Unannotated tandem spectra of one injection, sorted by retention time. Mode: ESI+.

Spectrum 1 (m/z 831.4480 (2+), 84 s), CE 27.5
831.458, 100
1639.939, 3
133.086, 1
726.696, 1
485.203, 1

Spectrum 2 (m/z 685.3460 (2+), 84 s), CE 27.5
1331.743, 100
685.353, 24
133.086, 15
1332.748, 8
147.974, 5
177.113, 3

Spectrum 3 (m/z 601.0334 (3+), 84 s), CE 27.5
133.086, 100
1507.910, 42
1234.767, 39
405.316, 36
177.112, 36
515.589, 36
480.383, 34
281.684, 33
680.077, 31
461.940, 31
463.266, 30
404.911, 30
232.778, 29
390.609, 28
160.362, 25

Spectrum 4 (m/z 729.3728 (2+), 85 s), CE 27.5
133.086, 100
1420.799, 66
1419.798, 42
177.113, 23
729.382, 16
111.044, 9
155.071, 8
131.071, 8
113.060, 7
283.177, 7
137.060, 6
175.097, 6
239.150, 5
195.124, 5
331.176, 4
1421.764, 4
157.869, 4
327.201, 4

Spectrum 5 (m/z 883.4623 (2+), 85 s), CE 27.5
1727.980, 100
883.470, 99
1728.979, 19
192.000, 5
133.086, 4
446.915, 4
790.556, 4
618.222, 4
277.819, 3

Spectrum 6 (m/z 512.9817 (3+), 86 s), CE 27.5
477.187, 100
1384.506, 58
1004.878, 58
134.435, 56
1077.088, 54
500.560, 53
130.943, 51
941.126, 50
147.884, 50
321.788, 49
227.948, 43

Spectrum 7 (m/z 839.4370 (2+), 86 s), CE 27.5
1639.926, 100
839.448, 56
1640.911, 17
133.086, 5
1280.843, 5
1034.928, 4
590.068, 4
1113.788, 4
614.016, 4
556.197, 4
182.216, 4
677.122, 4
426.417, 3
324.115, 3
289.646, 3

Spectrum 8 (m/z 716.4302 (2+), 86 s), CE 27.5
133.086, 100
177.113, 30
111.044, 8
155.071, 8
131.071, 7
239.150, 7
137.061, 7
283.176, 6
113.060, 6
1393.741, 5
195.124, 5
327.203, 5
199.097, 5
175.097, 5
287.151, 5
1392.763, 4
243.124, 4
99.044, 4

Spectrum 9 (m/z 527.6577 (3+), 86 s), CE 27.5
1445.527, 100
546.870, 100
1099.904, 88
774.527, 78
553.276, 70
222.291, 59
162.504, 55
144.640, 51

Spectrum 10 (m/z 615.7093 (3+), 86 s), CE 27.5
133.086, 100
633.735, 60
531.014, 60
334.286, 51
375.879, 50
326.827, 43
191.077, 38
197.904, 37
164.105, 33
140.257, 32

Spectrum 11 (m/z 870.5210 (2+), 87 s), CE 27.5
133.086, 100
1701.924, 57
177.113, 36
1700.920, 19
1732.186, 16
1185.338, 15
1457.710, 14
1268.491, 13
631.984, 12
772.183, 11
131.070, 10
239.151, 10
283.177, 9
190.307, 7
129.247, 6
144.915, 6

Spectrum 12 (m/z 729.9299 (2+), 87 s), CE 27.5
133.086, 100
177.113, 19
1420.807, 17
1421.811, 16
131.071, 8
155.071, 8
134.090, 7
111.045, 6
199.097, 6
113.060, 5
239.150, 5
137.061, 5
283.177, 5
327.205, 4
151.097, 4
178.116, 4
419.228, 3
287.148, 3

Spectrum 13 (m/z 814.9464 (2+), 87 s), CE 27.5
133.086, 100
541.261, 38
585.294, 33
497.237, 27
280.180, 23
287.128, 20
172.193, 19
201.746, 19
164.482, 19
152.496, 18
165.421, 18
171.973, 17
161.022, 16
136.105, 15
151.119, 14

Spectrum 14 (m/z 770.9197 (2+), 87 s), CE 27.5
133.087, 100
1347.683, 42
541.263, 40
1303.678, 37
1259.638, 35
1215.614, 33
497.236, 30
1391.732, 21
1153.592, 19
453.211, 18
1036.023, 18
1336.785, 15
366.060, 14

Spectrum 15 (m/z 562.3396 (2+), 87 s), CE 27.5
91.950, 100
87.045, 44
631.801, 29
737.034, 28
193.777, 27
483.520, 27
89.060, 27
108.805, 25
133.087, 24
230.101, 24
323.426, 23
319.721, 23
338.243, 22
342.695, 22

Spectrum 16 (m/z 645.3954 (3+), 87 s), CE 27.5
133.086, 100
1913.689, 45
177.112, 42
419.719, 39
778.276, 38
982.773, 38
609.533, 36
456.269, 33
331.289, 30
366.349, 29
332.115, 28
211.741, 27
227.884, 26

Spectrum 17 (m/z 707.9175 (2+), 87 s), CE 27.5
133.086, 100
177.113, 26
1376.775, 20
1375.772, 14
111.044, 12
239.150, 9
113.060, 7
155.071, 7
131.071, 6
175.098, 5
137.060, 5
283.176, 5
195.124, 4
199.097, 4
130.087, 4
327.202, 4
243.124, 4
99.044, 4

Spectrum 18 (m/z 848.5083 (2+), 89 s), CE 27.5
133.086, 100
177.112, 34
1428.443, 17
1641.868, 16
650.124, 16
1477.974, 16
1194.344, 15
280.791, 11
182.881, 10
138.346, 9
134.952, 8

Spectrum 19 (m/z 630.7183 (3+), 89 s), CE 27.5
133.086, 100
475.670, 62
251.382, 57
246.230, 56
269.328, 52
213.246, 49
163.766, 47

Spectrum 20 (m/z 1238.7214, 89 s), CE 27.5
91.948, 100
133.087, 95
89.060, 74
91.954, 71
739.927, 43
236.884, 42
210.099, 38
404.010, 38
183.956, 36
142.031, 33

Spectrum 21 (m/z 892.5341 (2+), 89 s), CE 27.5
133.086, 100
581.557, 48
466.967, 39
156.557, 28
131.609, 24
135.593, 24
126.038, 23
145.949, 22

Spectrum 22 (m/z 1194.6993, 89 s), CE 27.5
89.060, 100
133.087, 76
91.950, 46
615.341, 33
545.493, 30
329.809, 28
91.955, 28
236.738, 26
377.317, 26

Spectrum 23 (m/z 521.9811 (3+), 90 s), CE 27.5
405.948, 100
726.953, 93
396.088, 92
504.162, 82
437.250, 71
272.615, 66
280.306, 61
204.367, 60
147.289, 52
176.996, 51
152.418, 46
151.094, 45

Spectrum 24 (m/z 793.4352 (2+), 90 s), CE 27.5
133.086, 100
1121.317, 63
778.365, 62
1278.001, 56
949.846, 54
693.130, 54
541.268, 50
262.746, 49
323.289, 47
199.133, 46
352.552, 42
248.389, 38
247.200, 38
197.926, 35
240.656, 33
131.172, 30
124.260, 24

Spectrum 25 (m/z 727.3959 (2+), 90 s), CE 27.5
133.086, 100
250.233, 28
185.758, 28
160.884, 26
299.096, 26
158.997, 26
200.359, 25
139.707, 22

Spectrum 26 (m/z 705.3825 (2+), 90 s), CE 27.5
133.086, 100
1359.120, 45
556.001, 43
172.105, 43
193.402, 40
155.082, 39
540.537, 38
218.260, 38
637.165, 38
712.985, 38
111.130, 37
180.293, 34
400.899, 34

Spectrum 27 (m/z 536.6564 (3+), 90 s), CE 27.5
1119.635, 100
321.678, 70
575.727, 68
296.716, 56
206.701, 55
307.815, 53
180.598, 52
145.534, 46
147.205, 43
179.081, 42
142.213, 37
116.935, 35

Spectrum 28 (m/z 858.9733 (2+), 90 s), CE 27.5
1429.254, 100
1532.254, 87
519.308, 70
370.827, 64
466.582, 63
463.252, 63
349.560, 59
181.808, 51
205.757, 50
166.700, 47
188.195, 45
188.281, 42
155.817, 41

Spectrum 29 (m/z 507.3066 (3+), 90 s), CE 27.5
267.081, 100
268.084, 82
146.061, 66
147.064, 22
270.078, 16
269.077, 15
1206.225, 11
914.252, 11
241.100, 11
383.040, 10
151.692, 10
124.980, 9
243.792, 9
245.589, 9
134.853, 9
263.126, 9
205.137, 9
195.732, 8

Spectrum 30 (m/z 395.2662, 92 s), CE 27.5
378.244, 100
219.176, 88
91.953, 78
56.004, 31

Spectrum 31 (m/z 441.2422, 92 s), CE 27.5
441.248, 100
91.949, 11
219.175, 7
109.037, 5
164.855, 5

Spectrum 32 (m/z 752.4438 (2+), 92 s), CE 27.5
133.086, 100
209.118, 25
1453.267, 17
177.114, 15
191.937, 15
180.330, 14
175.410, 14
131.071, 14
387.213, 13
280.974, 13
155.071, 13
504.343, 13
121.010, 13
252.666, 13
550.301, 12
107.725, 12
488.706, 12
120.473, 11

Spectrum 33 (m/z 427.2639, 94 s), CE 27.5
427.268, 100
427.147, 1

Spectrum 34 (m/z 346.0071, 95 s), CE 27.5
302.031, 100
91.952, 69
143.013, 49
291.977, 45
232.062, 45
115.124, 34
80.974, 33

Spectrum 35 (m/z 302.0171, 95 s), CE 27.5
227.118, 100
270.125, 84
112.100, 72
70.066, 15
217.028, 14
91.950, 13
186.046, 13
243.007, 9
172.031, 9
229.998, 9
209.148, 8
71.940, 8
82.039, 7
225.195, 7

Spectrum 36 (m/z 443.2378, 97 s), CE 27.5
443.242, 100
91.949, 67
91.954, 53
70.919, 38
62.981, 30

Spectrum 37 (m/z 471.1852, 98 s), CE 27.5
235.090, 100
219.175, 98
91.954, 19
253.102, 17
91.949, 14
120.082, 10
76.083, 8
68.066, 7

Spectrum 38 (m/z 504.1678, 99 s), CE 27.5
267.080, 100
146.060, 68
504.175, 16
203.119, 9
125.016, 8
91.954, 7
179.063, 5
175.087, 5
91.949, 4
238.100, 4
414.133, 3
71.019, 3

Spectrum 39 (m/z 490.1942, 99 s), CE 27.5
91.952, 100
139.924, 49
377.798, 48
65.015, 40

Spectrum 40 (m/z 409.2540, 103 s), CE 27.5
409.257, 100
91.954, 1
91.948, 1
169.030, 1
278.763, 1
145.166, 1
175.144, 1
153.020, 1
220.015, 1
179.866, 1
274.051, 1

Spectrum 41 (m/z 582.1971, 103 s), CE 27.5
91.951, 100
93.011, 88
57.034, 71
523.244, 64
104.108, 44
268.320, 44
204.860, 37

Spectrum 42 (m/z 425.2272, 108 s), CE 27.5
91.949, 100
91.954, 77
69.981, 46

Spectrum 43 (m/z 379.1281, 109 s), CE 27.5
91.951, 100
146.047, 52
50.971, 37

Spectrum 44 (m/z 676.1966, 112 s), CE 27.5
91.952, 100
93.011, 60
57.034, 59
158.906, 30
266.157, 23
115.976, 22

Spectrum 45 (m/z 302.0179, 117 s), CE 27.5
112.100, 100
91.950, 33
217.028, 25
181.119, 23
302.019, 21
261.019, 21
250.170, 21
52.029, 17
62.921, 16

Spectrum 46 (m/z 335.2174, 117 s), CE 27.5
335.220, 100
91.950, 4
199.194, 2
142.891, 2
105.989, 2
300.821, 2
315.917, 2
53.939, 2

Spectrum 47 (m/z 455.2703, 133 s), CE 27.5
219.175, 100
120.081, 25
237.106, 17
455.273, 9

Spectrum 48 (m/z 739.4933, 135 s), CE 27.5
739.501, 100
91.953, 26
91.947, 11
89.060, 10
334.678, 9
121.929, 8
396.811, 8
607.571, 8
513.249, 7
158.208, 7
129.996, 7
85.091, 7
400.961, 7
118.880, 6

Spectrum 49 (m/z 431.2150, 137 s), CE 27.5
431.218, 100
146.983, 55
285.244, 38
91.954, 21
91.949, 16
393.942, 11
51.063, 7

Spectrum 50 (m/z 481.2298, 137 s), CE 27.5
91.952, 100
481.232, 77
146.983, 72
442.502, 45
226.095, 45
373.238, 44
157.078, 43
274.987, 41
128.891, 39
169.992, 37
97.016, 34

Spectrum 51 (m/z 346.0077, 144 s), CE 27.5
91.950, 100
291.973, 47
302.030, 30
271.007, 26
153.178, 25
238.954, 25
153.855, 24
124.154, 23
143.082, 23
73.005, 20
62.054, 19

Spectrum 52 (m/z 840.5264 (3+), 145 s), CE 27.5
309.280, 100
177.112, 86
1851.643, 79
584.540, 73
303.475, 56
344.167, 55
213.262, 51
202.243, 50
217.123, 49
224.968, 48

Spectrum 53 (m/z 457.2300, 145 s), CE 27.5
457.234, 100
146.982, 67
311.258, 38
91.953, 12
91.948, 10
428.770, 9
346.827, 8
135.105, 8
68.879, 7

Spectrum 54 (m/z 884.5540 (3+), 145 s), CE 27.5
309.279, 100
307.265, 80
525.819, 69
300.416, 54
250.108, 51
191.875, 49
183.595, 49
256.166, 48
224.387, 46

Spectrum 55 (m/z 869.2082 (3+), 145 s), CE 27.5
1393.618, 100
757.828, 84
446.633, 71
253.668, 59
295.237, 55
201.073, 53

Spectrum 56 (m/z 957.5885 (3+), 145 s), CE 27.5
531.250, 100
2513.501, 50
2491.062, 49
590.328, 47
307.263, 40
1274.326, 36
578.266, 33
383.547, 33
284.533, 27

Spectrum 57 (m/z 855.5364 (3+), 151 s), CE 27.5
309.280, 100
1103.606, 47
1342.906, 47
877.471, 44
177.112, 43
307.264, 42
431.008, 40
648.922, 37
409.466, 33
331.175, 30
221.137, 27
197.998, 26
257.180, 25
191.492, 24

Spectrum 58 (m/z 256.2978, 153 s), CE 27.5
256.301, 100
97.931, 1
155.947, 1
60.081, 1

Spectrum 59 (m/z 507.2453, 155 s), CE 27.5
507.249, 100
146.982, 61
91.950, 12
383.257, 9
463.226, 6
224.995, 6
317.236, 6
356.059, 6
91.955, 5
374.042, 5
130.959, 5
58.003, 4

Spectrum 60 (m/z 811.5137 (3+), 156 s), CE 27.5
309.279, 100
177.113, 46
551.315, 29
861.231, 26
556.277, 22
317.257, 22
308.270, 20
552.535, 20
310.283, 19
222.743, 16
184.075, 16
176.359, 15
177.516, 15

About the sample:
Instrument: Thermo Q Exactive Orbitrap
This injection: run type: pooled QC; material: Blood (plasma); chromatography: Reversed phase; Thermo Acclaim C30 (150 x 2.1mm,3um)
Dataset: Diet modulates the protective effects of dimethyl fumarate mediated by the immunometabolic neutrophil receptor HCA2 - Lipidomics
